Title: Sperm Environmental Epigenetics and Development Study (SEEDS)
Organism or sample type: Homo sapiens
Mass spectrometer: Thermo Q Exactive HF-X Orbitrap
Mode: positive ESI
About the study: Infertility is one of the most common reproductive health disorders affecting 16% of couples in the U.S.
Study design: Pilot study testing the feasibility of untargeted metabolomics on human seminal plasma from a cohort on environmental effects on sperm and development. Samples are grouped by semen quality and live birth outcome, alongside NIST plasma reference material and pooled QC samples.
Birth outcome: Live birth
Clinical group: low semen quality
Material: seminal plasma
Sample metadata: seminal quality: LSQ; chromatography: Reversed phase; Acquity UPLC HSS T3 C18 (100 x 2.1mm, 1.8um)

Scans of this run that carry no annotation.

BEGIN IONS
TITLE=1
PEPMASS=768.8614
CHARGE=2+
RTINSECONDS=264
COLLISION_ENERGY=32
129.102 11
576.308 11
591.298 13
691.333 11
702.842 12
732.840 24
733.333 12
741.849 100
742.337 47
750.845 22
751.344 13
759.867 21
760.352 12
768.864 50
END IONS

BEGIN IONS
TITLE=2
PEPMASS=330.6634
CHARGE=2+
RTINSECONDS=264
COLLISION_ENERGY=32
60.045 35
62.416 16
70.065 29
81.377 17
84.045 19
84.081 81
84.236 17
86.096 66
106.050 90
110.071 16
129.103 100
154.050 19
252.139 28
322.193 19
END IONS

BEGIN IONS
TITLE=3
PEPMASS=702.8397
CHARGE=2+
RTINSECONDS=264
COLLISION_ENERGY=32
129.103 7
141.066 4
159.078 4
187.072 4
240.134 3
355.173 4
477.247 4
552.303 5
576.309 7
609.805 5
691.339 7
702.841 100
819.432 6
947.499 5
END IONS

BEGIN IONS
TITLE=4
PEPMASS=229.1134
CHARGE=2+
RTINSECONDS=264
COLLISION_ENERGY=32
70.065 14
86.097 23
110.071 16
111.044 41
116.071 39
120.081 100
134.905 17
196.920 18
213.099 18
214.926 15
223.083 15
231.000 23
235.119 17
247.015 12
END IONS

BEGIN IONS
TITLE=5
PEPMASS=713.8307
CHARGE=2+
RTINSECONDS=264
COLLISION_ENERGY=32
110.071 6
129.102 10
133.531 5
239.153 8
240.134 6
302.824 5
563.280 14
576.318 8
639.749 5
653.805 7
704.764 9
713.830 100
END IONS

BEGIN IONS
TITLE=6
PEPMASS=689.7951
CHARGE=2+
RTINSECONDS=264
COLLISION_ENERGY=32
126.055 12
129.103 8
138.055 8
144.067 10
186.077 11
204.088 11
529.230 11
671.774 7
678.368 13
680.780 13
681.283 7
689.796 100
779.907 11
850.364 10
END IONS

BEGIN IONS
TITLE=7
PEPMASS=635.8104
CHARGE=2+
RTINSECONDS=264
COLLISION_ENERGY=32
556.280 3
562.278 3
562.774 3
571.289 12
571.792 6
612.295 2
618.283 3
620.803 6
621.298 3
626.324 2
626.800 9
627.299 11
627.793 3
635.810 100
END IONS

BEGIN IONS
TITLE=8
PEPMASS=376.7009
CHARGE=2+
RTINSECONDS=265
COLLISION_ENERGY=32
70.065 35
84.044 62
84.081 89
86.096 24
93.227 19
102.056 25
129.103 57
129.142 23
130.050 97
136.076 77
147.076 100
246.709 24
275.068 20
344.158 24
END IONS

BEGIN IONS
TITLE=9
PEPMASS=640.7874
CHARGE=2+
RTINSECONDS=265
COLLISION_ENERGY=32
105.066 29
129.102 100
130.105 20
216.096 29
217.096 14
234.108 15
355.161 16
616.772 17
625.273 19
625.773 17
631.319 14
631.788 41
632.284 25
640.790 79
END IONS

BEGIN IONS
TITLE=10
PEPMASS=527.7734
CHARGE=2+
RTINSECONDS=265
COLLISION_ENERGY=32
84.081 5
86.097 7
110.071 12
129.102 8
138.052 6
201.124 14
512.767 6
513.269 3
518.769 6
519.261 5
527.777 100
677.385 5
762.382 3
1032.574 3
END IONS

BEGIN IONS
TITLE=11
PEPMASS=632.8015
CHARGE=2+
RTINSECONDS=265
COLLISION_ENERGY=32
110.071 6
129.103 7
130.050 5
147.076 10
159.076 4
187.072 4
234.108 8
568.278 5
608.789 6
617.791 8
618.295 7
623.791 12
624.285 9
632.800 100
END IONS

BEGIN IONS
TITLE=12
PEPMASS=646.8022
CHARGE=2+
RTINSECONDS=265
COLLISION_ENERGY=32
129.102 3
192.025 4
202.070 5
334.112 5
335.115 6
393.188 5
582.284 4
616.788 4
622.792 5
631.798 19
632.290 9
637.792 15
638.291 9
646.801 100
END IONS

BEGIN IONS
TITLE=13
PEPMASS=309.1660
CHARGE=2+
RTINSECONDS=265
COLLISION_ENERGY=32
72.081 100
84.044 10
84.081 17
112.112 9
130.050 8
208.883 12
218.869 26
262.894 11
291.157 9
347.646 12
403.229 17
405.148 10
414.161 8
518.257 19
END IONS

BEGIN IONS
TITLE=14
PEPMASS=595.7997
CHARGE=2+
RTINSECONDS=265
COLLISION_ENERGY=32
110.072 19
116.071 6
129.102 3
136.076 4
143.082 3
372.720 4
437.240 4
445.738 3
491.267 4
505.264 5
505.757 3
514.267 7
587.292 5
595.802 100
END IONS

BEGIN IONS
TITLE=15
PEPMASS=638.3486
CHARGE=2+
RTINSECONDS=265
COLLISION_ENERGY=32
105.066 25
129.102 66
130.050 11
147.077 13
181.061 8
186.124 17
199.071 8
216.098 26
217.080 6
234.109 16
240.135 7
419.225 6
490.263 8
638.349 100
END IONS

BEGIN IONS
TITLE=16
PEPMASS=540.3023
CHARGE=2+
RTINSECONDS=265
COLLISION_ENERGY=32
84.045 16
84.081 23
86.096 11
110.071 100
129.102 22
169.134 19
213.162 18
444.865 13
491.242 20
510.241 39
510.570 25
524.912 16
525.239 12
666.794 19
END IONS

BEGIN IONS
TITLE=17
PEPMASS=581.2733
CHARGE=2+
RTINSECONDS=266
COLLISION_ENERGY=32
84.045 33
84.081 25
102.055 23
129.102 34
130.050 62
141.066 38
147.077 100
159.077 50
187.072 46
217.082 20
234.108 86
704.362 26
928.437 30
1015.471 19
END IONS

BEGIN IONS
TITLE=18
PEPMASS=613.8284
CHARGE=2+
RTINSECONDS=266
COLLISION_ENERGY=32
129.103 18
216.134 2
222.123 2
240.132 2
302.802 2
332.147 4
604.828 3
605.310 2
613.829 100
658.346 5
786.448 2
867.519 2
895.483 2
987.519 2
END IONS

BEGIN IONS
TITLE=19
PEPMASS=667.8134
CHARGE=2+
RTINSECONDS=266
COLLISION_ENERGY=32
101.071 57
106.050 50
110.071 50
129.102 74
141.066 55
159.077 54
187.072 47
193.083 100
216.099 90
646.287 50
658.806 51
659.296 65
667.810 99
927.442 63
END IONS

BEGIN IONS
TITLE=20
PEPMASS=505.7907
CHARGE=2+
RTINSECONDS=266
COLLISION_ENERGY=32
70.065 4
84.081 14
116.071 9
129.102 33
222.122 3
240.135 4
386.227 4
391.719 3
434.260 4
442.278 9
448.256 4
497.283 4
505.791 100
771.449 6
END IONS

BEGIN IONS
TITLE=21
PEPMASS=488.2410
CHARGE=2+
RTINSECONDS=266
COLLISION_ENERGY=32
72.081 100
84.044 36
84.081 19
101.071 27
129.102 34
130.050 64
147.076 100
217.082 20
226.119 25
234.108 52
244.131 22
272.124 17
704.348 16
742.373 15
END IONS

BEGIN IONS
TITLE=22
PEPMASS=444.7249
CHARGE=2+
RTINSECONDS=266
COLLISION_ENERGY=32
72.081 96
84.045 53
84.081 27
102.055 29
118.086 30
129.102 100
226.082 32
239.151 26
240.134 33
336.167 29
337.151 69
361.208 34
472.244 23
489.267 30
END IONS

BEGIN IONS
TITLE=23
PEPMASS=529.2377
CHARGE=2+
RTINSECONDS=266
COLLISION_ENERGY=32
222.656 5
287.178 4
408.702 12
409.204 4
414.701 5
423.707 13
424.207 5
465.244 27
465.744 10
471.243 10
471.742 6
480.249 100
480.751 42
529.238 9
END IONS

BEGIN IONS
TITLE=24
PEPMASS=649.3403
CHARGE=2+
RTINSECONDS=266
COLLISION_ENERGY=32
105.066 10
129.102 6
130.050 3
147.076 3
181.061 3
216.098 8
611.310 3
640.341 3
640.836 3
649.341 100
724.401 4
852.490 3
981.543 3
1082.582 6
END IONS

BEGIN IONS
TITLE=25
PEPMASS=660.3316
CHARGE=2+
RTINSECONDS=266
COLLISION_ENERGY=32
440.175 1
468.172 1
543.784 3
596.301 8
596.802 3
619.390 1
637.821 3
638.321 3
645.319 1
651.323 3
651.818 6
652.322 3
660.332 100
1297.677 1
END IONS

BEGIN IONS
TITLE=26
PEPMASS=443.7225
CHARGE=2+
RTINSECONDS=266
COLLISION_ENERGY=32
72.081 69
84.045 37
84.081 39
86.097 24
129.102 74
337.152 18
355.162 22
413.214 48
413.717 19
421.728 100
422.232 29
431.559 30
431.893 18
477.242 29
END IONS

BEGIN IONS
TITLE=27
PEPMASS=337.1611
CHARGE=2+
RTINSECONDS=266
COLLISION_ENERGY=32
70.065 18
84.044 12
84.081 80
116.071 26
129.102 100
197.103 20
214.128 8
240.134 9
331.531 13
331.855 9
377.223 7
386.227 31
386.727 11
442.277 45
END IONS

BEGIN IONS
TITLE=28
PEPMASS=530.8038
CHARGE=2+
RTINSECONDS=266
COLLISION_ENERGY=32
84.081 16
129.102 51
186.124 10
203.102 6
409.705 8
424.709 12
466.247 24
472.254 15
480.250 7
481.252 100
481.753 21
490.262 8
530.806 38
589.330 8
END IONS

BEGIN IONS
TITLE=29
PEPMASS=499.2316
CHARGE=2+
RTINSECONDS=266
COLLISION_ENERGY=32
70.065 7
72.081 23
84.044 10
84.081 5
86.097 5
101.071 7
110.071 15
129.103 10
130.050 11
147.076 12
355.161 9
441.717 7
490.724 9
499.232 100
END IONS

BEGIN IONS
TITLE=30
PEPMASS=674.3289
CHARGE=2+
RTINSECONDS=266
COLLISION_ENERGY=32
101.071 5
129.102 12
355.163 10
477.241 7
552.294 15
552.796 7
576.311 10
609.809 5
665.324 28
665.824 17
674.329 100
691.336 11
819.433 8
947.491 6
END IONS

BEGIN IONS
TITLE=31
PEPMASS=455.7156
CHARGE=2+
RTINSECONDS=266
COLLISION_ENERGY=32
72.081 61
84.044 28
84.081 36
102.055 26
110.071 61
129.102 36
152.071 21
251.141 22
279.137 19
406.180 19
446.709 42
447.210 21
455.715 100
543.766 27
END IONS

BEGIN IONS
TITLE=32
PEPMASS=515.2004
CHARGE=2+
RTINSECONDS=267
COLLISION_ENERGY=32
72.081 33
84.045 17
84.081 15
110.072 100
129.103 13
136.075 24
166.062 14
186.125 11
209.141 11
273.134 11
284.106 12
301.130 42
352.168 11
506.215 9
END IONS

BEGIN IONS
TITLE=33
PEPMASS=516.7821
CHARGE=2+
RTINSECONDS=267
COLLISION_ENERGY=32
72.081 7
84.044 7
84.081 7
102.055 7
110.071 37
116.070 6
129.103 10
136.075 15
159.077 7
491.896 7
492.224 11
505.267 11
516.779 100
679.827 8
END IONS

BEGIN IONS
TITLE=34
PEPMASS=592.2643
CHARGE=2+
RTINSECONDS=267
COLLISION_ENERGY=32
84.044 9
84.081 8
101.070 6
110.072 42
129.102 11
136.077 9
141.066 8
147.076 6
159.077 10
215.103 6
237.128 6
302.784 6
592.269 100
837.847 9
END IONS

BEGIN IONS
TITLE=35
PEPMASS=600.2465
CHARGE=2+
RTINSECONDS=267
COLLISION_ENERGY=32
84.044 18
84.081 16
101.071 20
110.071 70
129.102 23
136.076 24
141.065 9
209.140 9
226.121 13
237.127 12
301.128 15
449.706 19
591.750 15
600.250 100
END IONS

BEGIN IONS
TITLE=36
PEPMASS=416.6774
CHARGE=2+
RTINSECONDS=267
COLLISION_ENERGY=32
60.045 17
70.065 85
72.081 56
74.060 20
84.045 53
84.081 31
86.097 63
88.039 20
101.071 24
110.071 100
129.103 38
167.092 16
187.143 35
201.122 17
END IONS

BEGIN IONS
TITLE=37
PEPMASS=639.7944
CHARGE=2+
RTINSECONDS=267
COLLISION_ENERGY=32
101.071 58
105.066 25
106.050 50
129.102 63
175.072 33
181.061 26
193.082 95
216.098 54
337.151 32
355.162 100
383.157 33
639.796 63
754.335 27
853.407 26
END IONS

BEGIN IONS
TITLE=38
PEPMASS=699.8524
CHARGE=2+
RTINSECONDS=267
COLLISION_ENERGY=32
110.071 11
129.102 4
141.102 4
147.112 3
169.098 5
186.124 21
214.119 8
234.144 4
321.176 4
486.256 5
690.853 5
691.341 6
699.854 100
971.483 3
END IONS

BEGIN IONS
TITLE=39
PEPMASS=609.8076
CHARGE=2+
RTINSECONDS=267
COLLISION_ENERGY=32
101.071 8
129.102 12
226.119 4
240.134 5
244.130 4
272.124 4
355.165 4
477.241 5
552.294 7
576.311 9
601.296 6
609.808 100
691.336 11
819.436 7
END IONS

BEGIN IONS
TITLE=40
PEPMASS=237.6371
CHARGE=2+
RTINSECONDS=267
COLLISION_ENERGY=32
86.097 30
88.039 26
112.087 13
124.039 14
146.097 20
192.103 68
207.069 33
223.063 100
224.063 17
246.155 15
283.151 15
288.203 23
308.137 16
359.239 17
END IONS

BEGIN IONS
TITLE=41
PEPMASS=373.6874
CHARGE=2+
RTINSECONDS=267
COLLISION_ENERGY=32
55.055 8
70.065 4
72.081 100
112.087 4
169.097 7
187.108 18
215.103 12
239.151 6
373.684 4
416.178 4
433.202 5
532.273 24
533.273 5
647.301 15
END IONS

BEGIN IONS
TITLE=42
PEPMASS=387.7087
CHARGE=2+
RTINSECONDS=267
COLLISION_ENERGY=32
70.065 13
84.045 19
86.097 10
90.055 8
102.055 10
253.074 17
254.078 14
255.079 15
258.667 8
322.164 11
331.168 27
378.705 21
379.203 13
387.709 100
END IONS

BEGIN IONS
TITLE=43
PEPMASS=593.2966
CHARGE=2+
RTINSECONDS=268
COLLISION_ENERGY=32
84.081 10
110.071 24
129.103 12
130.086 6
147.114 6
234.148 6
321.178 5
419.217 5
477.242 4
486.251 36
486.750 12
584.292 8
584.787 4
593.296 100
END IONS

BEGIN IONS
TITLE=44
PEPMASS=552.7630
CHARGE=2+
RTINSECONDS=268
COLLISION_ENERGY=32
84.045 59
84.081 26
101.071 33
102.055 19
129.102 63
130.050 67
147.077 100
217.082 23
234.109 68
337.151 21
355.162 61
383.156 20
576.303 24
704.356 19
END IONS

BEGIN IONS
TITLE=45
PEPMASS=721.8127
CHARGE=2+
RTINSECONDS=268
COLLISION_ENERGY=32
101.071 9
106.050 6
193.082 11
216.099 9
355.162 11
571.271 7
628.787 6
694.306 5
703.314 7
703.806 6
712.338 15
712.812 25
713.313 13
721.817 100
END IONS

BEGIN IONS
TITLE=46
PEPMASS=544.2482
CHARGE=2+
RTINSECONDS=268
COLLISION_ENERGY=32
84.045 29
84.081 17
101.071 17
110.071 100
129.102 25
136.076 34
187.108 10
209.140 12
237.125 28
355.162 13
478.467 12
478.714 12
637.617 15
637.952 13
END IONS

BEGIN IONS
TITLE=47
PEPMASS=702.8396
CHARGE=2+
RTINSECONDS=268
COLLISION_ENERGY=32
110.072 6
129.103 9
141.066 4
159.076 5
477.244 4
552.294 11
552.796 4
576.310 7
609.806 9
610.304 4
691.332 8
702.842 100
819.433 6
947.495 5
END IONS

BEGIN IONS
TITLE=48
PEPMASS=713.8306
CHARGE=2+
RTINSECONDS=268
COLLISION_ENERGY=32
101.071 3
110.072 8
129.103 6
519.769 4
563.287 18
563.781 6
576.309 3
577.293 3
620.805 11
621.296 4
670.333 3
704.839 7
705.323 4
713.835 100
END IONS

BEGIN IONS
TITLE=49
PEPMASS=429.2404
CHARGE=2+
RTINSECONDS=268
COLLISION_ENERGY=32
60.045 19
70.065 22
72.081 100
84.045 58
84.081 31
86.096 39
106.050 16
110.072 93
129.102 38
171.150 28
201.124 23
543.763 32
593.297 23
593.789 15
END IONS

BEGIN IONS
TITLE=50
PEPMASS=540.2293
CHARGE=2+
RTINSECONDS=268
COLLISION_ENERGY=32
83.060 8
84.044 18
84.081 19
86.096 10
101.071 9
110.071 100
129.103 15
136.076 22
201.124 10
209.138 9
237.126 14
253.090 7
491.241 35
491.739 13
END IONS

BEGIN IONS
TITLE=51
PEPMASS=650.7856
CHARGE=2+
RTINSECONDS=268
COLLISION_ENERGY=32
106.050 20
129.102 77
157.098 22
185.092 18
193.082 22
240.135 21
355.161 25
434.188 70
528.751 32
529.230 30
598.292 23
641.785 100
642.286 59
867.469 45
END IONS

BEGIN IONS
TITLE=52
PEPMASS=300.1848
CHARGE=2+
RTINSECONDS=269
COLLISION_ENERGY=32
70.065 9
86.096 10
112.088 5
136.076 7
166.114 11
175.119 6
222.657 14
243.643 61
244.144 11
254.102 6
282.049 7
291.673 5
300.185 100
302.061 7
END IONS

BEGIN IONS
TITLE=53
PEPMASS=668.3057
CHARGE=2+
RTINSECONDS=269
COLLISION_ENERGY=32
101.071 68
102.055 32
106.050 50
129.102 75
141.066 67
159.077 89
175.072 44
187.072 87
193.082 100
216.098 70
240.136 33
303.131 37
668.309 37
928.442 36
END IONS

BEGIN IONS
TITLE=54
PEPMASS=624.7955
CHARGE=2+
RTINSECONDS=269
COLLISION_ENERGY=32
110.071 8
129.102 6
164.118 7
173.092 8
216.099 8
579.285 12
579.781 6
587.798 14
588.296 6
594.286 21
594.784 10
602.801 100
603.297 47
624.799 18
END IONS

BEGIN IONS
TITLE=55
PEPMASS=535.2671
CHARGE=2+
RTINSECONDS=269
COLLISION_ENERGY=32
110.072 50
171.149 28
187.109 7
199.144 8
369.679 6
378.686 11
468.747 8
482.745 11
486.262 6
526.261 12
526.758 6
535.267 100
756.357 6
871.388 11
END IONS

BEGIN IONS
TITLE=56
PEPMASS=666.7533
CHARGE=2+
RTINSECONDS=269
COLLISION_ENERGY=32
101.071 30
110.072 39
129.103 42
337.150 28
355.157 21
605.233 21
614.228 21
639.735 29
648.747 42
649.242 30
657.248 21
657.749 100
658.250 53
841.866 38
END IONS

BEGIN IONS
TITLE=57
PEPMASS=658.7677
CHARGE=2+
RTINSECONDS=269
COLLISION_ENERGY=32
101.071 8
110.072 65
129.103 19
254.124 7
536.733 12
606.260 7
643.282 24
649.763 44
650.268 24
653.319 14
653.664 11
658.769 100
753.406 6
882.446 7
END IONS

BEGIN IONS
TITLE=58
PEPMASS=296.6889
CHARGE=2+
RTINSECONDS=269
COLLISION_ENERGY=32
84.081 23
243.178 9
251.175 10
264.667 4
265.021 6
265.172 16
265.675 5
273.685 5
274.178 7
281.052 21
283.031 16
296.689 38
299.062 100
308.222 9
END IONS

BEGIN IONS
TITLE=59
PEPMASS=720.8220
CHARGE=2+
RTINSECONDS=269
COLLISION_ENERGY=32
101.071 65
105.066 34
106.050 32
181.061 38
193.081 60
199.072 32
216.099 80
303.131 32
355.159 72
659.291 34
693.809 51
694.292 33
711.816 100
712.317 72
END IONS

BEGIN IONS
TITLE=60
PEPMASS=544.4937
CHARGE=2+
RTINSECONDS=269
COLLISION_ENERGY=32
84.044 33
84.081 18
101.071 14
110.071 100
129.103 21
136.075 32
182.081 9
209.141 11
237.126 24
301.133 8
355.160 12
544.491 12
637.612 14
637.953 8
END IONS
